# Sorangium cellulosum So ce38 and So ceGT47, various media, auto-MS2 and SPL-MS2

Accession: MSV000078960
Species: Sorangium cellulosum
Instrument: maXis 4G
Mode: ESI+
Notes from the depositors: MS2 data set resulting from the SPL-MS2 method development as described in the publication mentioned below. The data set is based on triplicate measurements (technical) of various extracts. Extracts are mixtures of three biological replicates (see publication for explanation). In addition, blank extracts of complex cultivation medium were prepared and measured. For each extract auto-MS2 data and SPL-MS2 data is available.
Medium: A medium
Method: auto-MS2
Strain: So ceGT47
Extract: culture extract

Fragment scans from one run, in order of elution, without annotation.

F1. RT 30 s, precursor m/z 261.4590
#peak_mz	Int. [%]
157.136	36
213.019	29
239.107	100
243.066	27
259.072	16

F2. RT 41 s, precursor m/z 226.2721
#peak_mz	Int. [%]
154.074	10
181.134	20
182.140	5
209.129	100
210.132	8

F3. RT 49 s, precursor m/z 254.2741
#peak_mz	Int. [%]
167.117	10
194.128	4
195.114	100
196.116	10

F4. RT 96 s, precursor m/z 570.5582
#peak_mz	Int. [%]
198.123	7
213.161	4
226.119	33
227.121	7
243.110	6
244.094	5
261.119	17
341.144	15
358.172	100
359.175	18

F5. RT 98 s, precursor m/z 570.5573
#peak_mz	Int. [%]
198.124	5
226.119	35
227.122	4
243.109	8
244.093	7
261.119	16
341.145	16
358.172	100
359.174	26

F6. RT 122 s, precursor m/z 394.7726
#peak_mz	Int. [%]
175.119	58
185.165	85
198.124	35
213.087	16
213.160	22
216.098	32
226.119	100
227.123	19
230.112	21
240.099	20
240.134	71
241.083	34
243.181	17
252.135	17
257.161	16
258.109	25
286.187	70
303.213	44
323.171	19
327.130	48
327.163	18
328.114	20
345.138	20
355.161	39
370.687	21
379.200	44
379.695	44
380.193	35

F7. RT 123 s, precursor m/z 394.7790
#peak_mz	Int. [%]
175.119	62
185.166	99
198.125	49
216.099	27
226.119	100
230.113	37
240.135	68
241.082	28
258.109	23
286.186	75
303.213	43
323.170	50
323.841	38
324.175	22
327.130	36
327.166	22
328.113	26
345.141	40
355.160	37
370.687	23
379.203	40
379.694	76
380.192	26

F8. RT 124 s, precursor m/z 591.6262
#peak_mz	Int. [%]
436.731	20
437.233	15
485.258	100
485.759	52
486.260	15

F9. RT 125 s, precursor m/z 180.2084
#peak_mz	Int. [%]
180.098	100

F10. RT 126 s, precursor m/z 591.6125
#peak_mz	Int. [%]
379.691	5
419.212	4
436.731	36
437.233	14
437.735	7
485.258	100
485.759	65
486.261	19
486.758	5
518.303	4

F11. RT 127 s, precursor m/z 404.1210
#peak_mz	Int. [%]
175.120	29
185.165	68
198.124	22
216.098	20
226.119	58
258.108	21
297.166	24
327.129	31
333.176	32
355.163	36
384.691	19
385.192	22
393.206	32
393.696	24
394.893	53
395.227	29
402.209	100

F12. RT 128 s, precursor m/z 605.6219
#peak_mz	Int. [%]
185.165	8
442.223	11
442.723	5
450.737	22
451.237	14
451.741	6
490.256	5
490.747	22
491.250	11
499.261	100
499.762	48
500.264	14
500.765	7
548.794	8

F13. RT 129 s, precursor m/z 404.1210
#peak_mz	Int. [%]
175.119	27
185.165	62
226.119	73
241.082	26
258.107	23
300.826	29
333.177	44
337.216	25
344.228	26
345.141	30
355.162	74
372.686	28
384.689	26
390.207	22
393.204	41
394.196	23
394.892	36
395.225	24
402.210	100

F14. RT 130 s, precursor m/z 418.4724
#peak_mz	Int. [%]
185.165	100
195.113	20
198.123	38
213.161	22
216.099	20
226.119	73
229.130	30
240.135	34
246.157	34
258.109	27
303.214	23
323.171	33
327.130	21
327.164	20
355.163	24
357.224	37
374.250	66
406.208	36
414.717	60
415.214	75
416.215	22

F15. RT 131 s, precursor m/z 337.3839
#peak_mz	Int. [%]
173.128	33
183.113	10
185.164	24
186.122	7
201.124	27
211.143	5
213.160	5
214.117	6
228.171	19
229.175	6
244.128	20
245.130	4
254.186	5
261.156	100
262.160	15
282.180	6
317.863	5
328.201	5
333.176	7

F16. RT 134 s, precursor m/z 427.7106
#peak_mz	Int. [%]
185.165	85
198.125	26
213.159	47
216.096	33
226.121	100
230.113	32
241.080	28
246.159	31
258.107	27
309.177	39
310.101	28
355.159	36
368.201	27
385.228	30
402.210	30
420.717	27

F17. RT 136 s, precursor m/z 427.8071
#peak_mz	Int. [%]
185.165	74
213.159	31
226.118	100
246.157	38
309.177	31
342.211	39
345.141	33
356.857	55
357.194	49
402.208	38
403.897	40
404.224	41
418.238	47
420.709	38

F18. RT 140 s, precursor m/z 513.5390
#peak_mz	Int. [%]
185.164	19
226.122	12
258.113	7
286.183	8
327.167	8
334.214	6
345.177	6
346.858	6
355.161	13
358.682	14
359.184	7
362.201	10
380.193	8
384.463	7
395.726	7
403.893	10
406.226	7
407.208	100
407.710	40
408.208	9
418.240	7
421.897	7
427.908	17
428.239	7
441.225	8
443.229	8
455.229	6
459.217	10

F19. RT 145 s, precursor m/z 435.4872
#peak_mz	Int. [%]
171.114	9
173.129	25
183.150	46
199.108	12
201.124	17
211.145	53
212.144	12
230.150	33
246.144	30
255.176	47
312.690	10
313.190	11
326.170	12
326.687	10
327.203	35
328.205	9
335.200	48
335.701	30
336.204	8
337.186	13
339.238	10
343.197	100
344.200	28
355.197	10
367.233	8
380.190	8
412.289	9
424.255	10

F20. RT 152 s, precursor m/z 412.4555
#peak_mz	Int. [%]
167.093	16
173.091	8
183.149	28
185.128	7
195.088	15
201.088	9
211.144	30
213.125	11
219.132	14
235.120	24
258.108	7
262.130	7
265.128	7
278.125	10
293.122	11
296.135	21
302.195	7
306.119	29
316.187	51
324.130	47
325.133	12
330.192	9
352.121	8
355.156	7
367.172	100
368.174	23
395.166	65
396.170	14

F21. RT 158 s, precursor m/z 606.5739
#peak_mz	Int. [%]
357.225	11
360.199	8
400.264	21
405.729	9
457.213	9
459.921	8
474.241	21
504.743	9
513.278	10
521.790	12
522.291	10
524.196	23
527.290	13
548.301	13
548.794	16
549.298	11
549.743	14
557.308	100
557.809	73
558.310	27
558.812	11
562.753	7
583.775	8
587.328	9
597.771	25
598.273	8
598.765	10
599.270	8

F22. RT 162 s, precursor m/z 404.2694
#peak_mz	Int. [%]
164.994	6
195.007	8
213.016	100
214.021	12
250.093	10
269.076	6
306.187	6
308.168	6
316.163	16
346.883	12
347.189	10
364.207	9
370.194	8
390.206	8
391.212	7

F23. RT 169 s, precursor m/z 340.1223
#peak_mz	Int. [%]
185.104	6
234.125	7
243.169	5
244.096	7
253.166	7
261.125	21
303.145	100
304.148	23
314.677	5
320.171	37
321.179	11

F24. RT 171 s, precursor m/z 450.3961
#peak_mz	Int. [%]
157.134	30
183.149	84
185.128	28
209.103	32
211.145	36
226.120	64
230.149	40
240.116	53
278.153	40
284.135	78
309.155	29
326.171	56
327.167	100
328.170	27
385.182	80
404.253	30
416.226	28
417.213	27
418.222	47
420.221	45
436.230	46
437.208	27
437.240	36
439.742	36
440.241	58
441.245	39
447.248	29

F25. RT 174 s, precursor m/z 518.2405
#peak_mz	Int. [%]
200.103	10
217.133	14
233.125	9
246.135	8
258.144	9
259.139	9
271.142	12
276.155	11
313.152	14
330.174	8
344.155	6
353.150	7
358.169	7
375.223	8
377.181	7
389.179	6
397.183	8
398.166	8
415.190	8
434.731	8
441.207	16
443.733	100
444.237	35
444.733	11
446.260	13
484.248	7
512.245	18
514.255	7

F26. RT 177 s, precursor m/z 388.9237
#peak_mz	Int. [%]
166.061	10
207.124	23
219.150	23
220.153	6
228.114	9
235.119	100
236.122	14
247.145	4
273.134	51
279.097	7
296.123	12
301.129	28
302.133	7
305.167	9
329.128	5
334.185	4
346.686	4

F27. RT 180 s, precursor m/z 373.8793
#peak_mz	Int. [%]
211.155	97
214.153	23
217.135	25
221.094	33
226.119	21
228.181	69
239.149	66
244.163	23
251.114	32
255.147	21
256.178	44
268.140	42
268.178	21
285.202	23
286.151	34
296.171	29
303.177	40
312.203	45
313.198	55
316.159	22
318.151	27
322.184	21
329.228	74
339.212	100
340.198	77
356.240	92
357.225	80
358.227	34

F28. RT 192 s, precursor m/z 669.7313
#peak_mz	Int. [%]
213.160	11
226.119	20
261.120	6
341.145	8
358.172	100
359.174	16
457.240	9

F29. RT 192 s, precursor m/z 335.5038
#peak_mz	Int. [%]
171.149	5
181.059	6
183.150	6
185.165	95
186.168	12
197.130	9
198.126	13
199.143	7
211.146	7
213.160	100
214.162	15
226.120	30
227.067	15
227.123	5
228.071	5
243.109	19
244.092	18
252.133	5
261.120	7
279.173	4
294.215	15
310.211	6
312.229	22
313.234	4
324.118	16
324.191	5
325.122	4

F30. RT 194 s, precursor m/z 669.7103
#peak_mz	Int. [%]
213.123	8
213.160	11
226.119	25
244.092	7
261.119	11
341.146	9
358.171	100
359.174	17
457.239	13

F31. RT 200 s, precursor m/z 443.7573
#peak_mz	Int. [%]
195.114	9
198.123	12
226.119	27
227.122	13
233.165	81
234.168	19
240.132	12
258.108	10
261.160	35
286.188	15
303.213	12
323.841	9
327.164	9
331.668	14
354.854	29
355.160	11
355.192	19
379.692	15
388.208	19
397.218	10
419.213	18
419.714	9
424.216	16
428.219	15
436.731	100
437.235	37
437.736	14
442.188	9

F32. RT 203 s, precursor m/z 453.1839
#peak_mz	Int. [%]
175.119	9
185.166	8
198.123	7
226.119	9
233.165	55
234.167	8
258.107	6
261.160	21
262.162	5
323.170	8
327.129	8
333.178	7
345.142	7
355.160	11
385.187	5
402.210	16
402.712	7
420.718	10
425.209	6
433.216	9
433.709	8
434.215	8
441.729	6
442.221	29
442.724	16
450.735	100
451.238	34

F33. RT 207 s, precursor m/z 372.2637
#peak_mz	Int. [%]
159.113	9
173.130	8
185.091	9
187.107	18
201.124	13
211.137	4
213.159	10
226.155	16
244.130	5
244.166	100
245.170	11
282.180	6
283.186	5
300.193	15
301.188	6
313.188	8
331.198	51
332.200	13

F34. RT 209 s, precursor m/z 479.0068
#peak_mz	Int. [%]
198.122	4
199.180	76
200.185	6
211.143	4
226.119	5
227.175	47
228.177	5
233.163	7
235.118	5
236.092	16
244.165	14
249.160	21
250.163	5
253.118	100
254.122	14
277.154	17
331.197	5
366.201	7
399.203	5
469.256	6

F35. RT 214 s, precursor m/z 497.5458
#peak_mz	Int. [%]
165.055	12
182.081	42
185.092	14
237.122	13
253.166	100
254.170	16
265.118	18
270.192	71
271.194	12
283.129	68
284.131	11
315.167	12
325.149	19
333.208	21
341.265	35
347.204	25
347.707	15
348.156	20
352.234	15
369.260	48
370.263	15
383.731	29
384.233	11
397.728	29
441.950	59
442.285	39
479.260	33
479.762	12

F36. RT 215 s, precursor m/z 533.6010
#peak_mz	Int. [%]
199.108	23
221.104	12
227.103	38
239.114	25
248.115	9
249.098	17
257.124	71
258.126	10
259.092	22
350.146	15
356.144	62
357.148	12
358.160	17
367.173	13
368.155	25
385.181	17
417.212	14
426.215	12
427.215	9
455.212	33
467.734	32
468.233	16
468.735	15
469.230	15
476.739	100
477.241	58
477.741	21
498.266	21

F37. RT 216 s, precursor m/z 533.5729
#peak_mz	Int. [%]
227.102	31
239.113	19
257.125	43
259.091	24
266.124	18
342.207	21
356.144	39
358.158	20
367.172	22
368.153	17
385.185	17
417.210	15
427.217	16
441.949	27
442.282	24
452.253	31
452.508	29
452.756	20
455.211	32
467.736	24
468.233	19
476.740	100
477.242	48
477.742	16
489.273	27
489.774	14
497.272	18
498.266	14

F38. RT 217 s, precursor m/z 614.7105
#peak_mz	Int. [%]
185.129	9
186.088	8
187.071	5
199.181	39
200.103	16
200.184	7
204.098	33
227.176	100
228.180	13
255.066	4
258.109	11
275.135	38
276.137	5
298.212	12
313.187	28
314.193	5
340.258	52
341.262	8
371.193	7
372.195	4
383.303	5
388.218	22
409.210	4
411.295	29
412.299	7
426.269	9
428.323	6
539.353	8

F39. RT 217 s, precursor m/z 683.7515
#peak_mz	Int. [%]
199.180	4
226.119	22
227.175	9
261.120	8
279.133	7
280.136	7
327.201	5
341.144	10
358.172	100
359.174	18
454.264	4
457.239	7

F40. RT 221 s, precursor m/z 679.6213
#peak_mz	Int. [%]
199.181	17
227.175	15
279.134	100
280.136	16
296.196	8
314.207	8
366.165	23
367.167	7
383.229	14
384.232	5
401.237	10
417.173	4
452.254	7
452.919	4
453.196	9
503.593	4
570.277	10
644.858	4

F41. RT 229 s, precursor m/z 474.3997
#peak_mz	Int. [%]
186.124	14
195.081	23
197.128	17
223.107	26
225.126	11
233.129	12
239.113	15
240.098	14
242.148	18
243.147	13
261.124	16
263.138	14
283.060	100
296.171	12
314.181	15
314.206	20
328.234	12
336.167	13
353.189	12
354.178	36
357.207	20
371.201	27
408.720	30
409.215	20
439.267	19
463.239	12
464.225	15
465.207	12

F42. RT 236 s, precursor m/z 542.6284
#peak_mz	Int. [%]
169.134	41
171.112	27
197.128	22
197.166	28
217.137	34
228.135	34
240.134	55
244.130	20
245.129	24
247.130	30
272.156	22
283.172	20
296.172	25
297.157	21
311.171	100
312.175	23
315.167	21
328.689	97
329.187	41
329.693	28
382.244	36
408.198	21
410.244	51
411.247	25
460.251	29
481.317	23
533.301	31
533.798	26

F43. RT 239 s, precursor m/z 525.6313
#peak_mz	Int. [%]
171.150	20
199.144	11
217.134	13
245.129	20
264.146	14
292.139	30
303.164	100
304.167	7
317.160	49
317.662	15
318.163	9
344.197	19
352.697	17
353.197	11
361.197	32
366.694	22
367.196	7
389.191	88
390.195	17
426.223	31
426.725	15
429.744	10
452.741	9
463.252	16
464.256	11
486.244	10
508.265	14
518.770	9

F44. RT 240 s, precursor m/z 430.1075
#peak_mz	Int. [%]
169.097	7
185.103	7
201.122	6
211.146	7
221.095	13
225.172	6
229.153	10
245.127	7
253.166	100
254.169	15
257.180	12
270.190	43
271.196	11
279.181	7
318.148	22
319.150	6
319.703	8
329.230	6
340.194	7
341.195	6
341.265	23
352.232	12
367.213	6
369.262	14
398.286	14
426.278	20
426.317	9
427.283	6

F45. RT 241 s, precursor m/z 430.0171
#peak_mz	Int. [%]
173.128	10
201.124	11
215.140	16
229.154	9
253.166	100
254.167	16
270.192	35
271.194	10
305.703	8
318.147	15
341.265	16
352.233	13
398.286	10
403.199	9
414.227	9
426.282	15

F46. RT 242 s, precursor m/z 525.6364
#peak_mz	Int. [%]
171.150	21
195.101	7
199.144	15
217.133	18
219.134	10
235.118	8
245.128	19
252.134	9
264.146	10
292.139	29
303.163	100
317.160	43
317.662	28
320.134	8
344.195	10
352.698	22
361.196	41
362.201	15
366.694	19
367.195	14
389.192	83
390.195	20
426.223	28
426.725	16
427.228	12
463.254	11
486.242	12
508.265	16

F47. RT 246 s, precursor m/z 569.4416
#peak_mz	Int. [%]
185.128	8
199.108	21
227.102	39
239.113	12
249.097	11
257.124	40
259.093	14
345.145	7
356.144	46
357.145	8
358.160	14
367.172	20
368.158	12
385.182	16
417.711	13
426.214	10
426.715	10
427.217	16
455.212	31
456.214	9
467.734	28
468.233	13
476.739	100
477.240	54
477.741	16
478.242	8
498.265	15
525.290	9

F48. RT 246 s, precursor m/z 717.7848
#peak_mz	Int. [%]
226.118	45
227.121	6
280.129	7
340.160	16
341.144	8
390.174	7
391.165	4
408.186	6
460.215	5
476.739	6
488.213	14
489.214	6
505.239	100
506.241	29
507.242	6

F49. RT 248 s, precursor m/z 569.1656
#peak_mz	Int. [%]
199.108	15
227.102	26
239.113	11
249.098	5
257.124	28
259.091	8
266.124	5
350.145	6
356.144	38
357.146	10
358.159	10
367.171	9
368.156	14
374.866	5
385.181	11
417.210	11
417.709	5
426.216	7
427.217	9
455.212	25
456.214	9
467.734	18
468.233	9
476.739	100
477.241	46
477.741	19
496.281	8
498.264	10

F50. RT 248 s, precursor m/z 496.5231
#peak_mz	Int. [%]
197.103	10
199.180	70
200.185	10
201.121	12
207.113	10
227.176	39
229.128	28
232.141	32
235.107	21
236.112	13
249.161	9
277.152	11
286.150	12
303.176	100
304.179	19
312.130	22
347.166	16
348.191	9
357.216	8
372.198	12
401.176	37
402.179	9
407.204	9
418.203	70
419.207	18
467.733	10
476.739	40
477.238	32

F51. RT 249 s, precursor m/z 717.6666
#peak_mz	Int. [%]
171.148	5
198.125	4
213.156	4
226.119	30
227.120	5
312.227	5
328.125	6
340.160	18
341.143	7
390.175	6
391.166	4
408.185	7
460.214	5
488.213	15
489.220	4
505.240	100
506.240	30
507.240	7
554.253	4
562.768	19
563.268	9
563.775	4
571.282	7
604.305	6
619.311	7
619.811	6
620.315	7
